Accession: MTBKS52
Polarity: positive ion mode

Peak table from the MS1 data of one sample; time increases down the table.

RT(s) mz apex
709 141.962 5.2e1
709 140.998 1.7e1
710 113.969 3.9e1
710 616.454 2.0e1
710 142.994 1.0e1
710 433.233 3.8e1
710 478.297 1.2e1
710 201.011 1.0e1
711 497.348 1.7e1
711 101.075 1.3e1
711 253.041 9.1e0
711 158.967 3.7e1
711 524.277 1.2e1
712 542.427 2.5e1
712 111.523 2.9e1
712 115.967 1.9e1
712 100.013 1.3e1
713 467.359 3.1e1
713 143.964 2.7e1
713 157.000 1.0e1
713 533.370 2.6e1
713 455.381 1.1e1
714 485.394 3.8e1
714 322.302 2.6e1
714 499.399 1.4e1
714 434.244 1.0e1
715 468.389 5.2e1
715 112.520 2.1e1
715 151.099 1.1e1
715 280.233 1.0e1
716 313.242 5.8e1
716 143.967 2.2e1
716 507.281 3.0e1
716 513.420 1.0e1
717 154.982 1.6e1
717 581.282 1.0e1
717 511.398 1.5e1
717 503.363 1.5e1
717 416.325 1.4e1
717 145.960 1.0e1
718 498.401 5.5e1
718 143.960 2.5e1
718 128.956 2.1e1
718 141.003 1.5e1
718 101.078 1.1e1
718 113.018 2.0e1
718 241.890 1.5e1
718 245.883 1.1e1
719 291.259 4.8e1
719 402.295 4.8e1
719 349.299 3.8e1
719 393.331 2.8e1
719 425.364 2.8e1
719 467.360 2.7e1
720 597.299 3.6e1
720 165.989 1.5e1
720 372.292 1.1e1
721 182.975 3.3e1
721 352.309 2.8e1
721 186.970 2.3e1
721 489.264 4.7e1
721 313.239 4.5e1
721 485.395 2.8e1
722 454.384 5.2e1
722 529.421 1.8e1
722 529.255 1.2e1
723 441.368 3.3e1
723 101.076 1.0e1
723 100.016 1.2e1
724 415.306 6.1e1
724 455.300 5.1e1
724 402.298 3.6e1
724 542.431 2.3e1
724 100.012 1.1e1
724 143.965 3.2e1
724 433.244 2.8e1
724 144.988 1.2e1
725 371.282 5.6e1
725 436.300 1.5e1
725 488.374 1.3e1
725 117.959 1.0e1
726 349.302 4.9e1
726 113.967 3.9e1
726 158.010 1.1e1
726 394.349 3.4e1
726 455.381 1.7e1
726 489.150 1.0e1
727 528.409 4.4e1
727 459.326 2.8e1
727 488.361 2.1e1
727 125.969 1.2e1
728 533.369 2.0e1
728 542.431 1.5e1
728 111.521 3.2e1
728 141.002 2.5e1
728 112.518 2.0e1
728 165.990 1.5e1
728 138.981 1.0e1
729 313.245 3.3e1
729 441.366 3.0e1
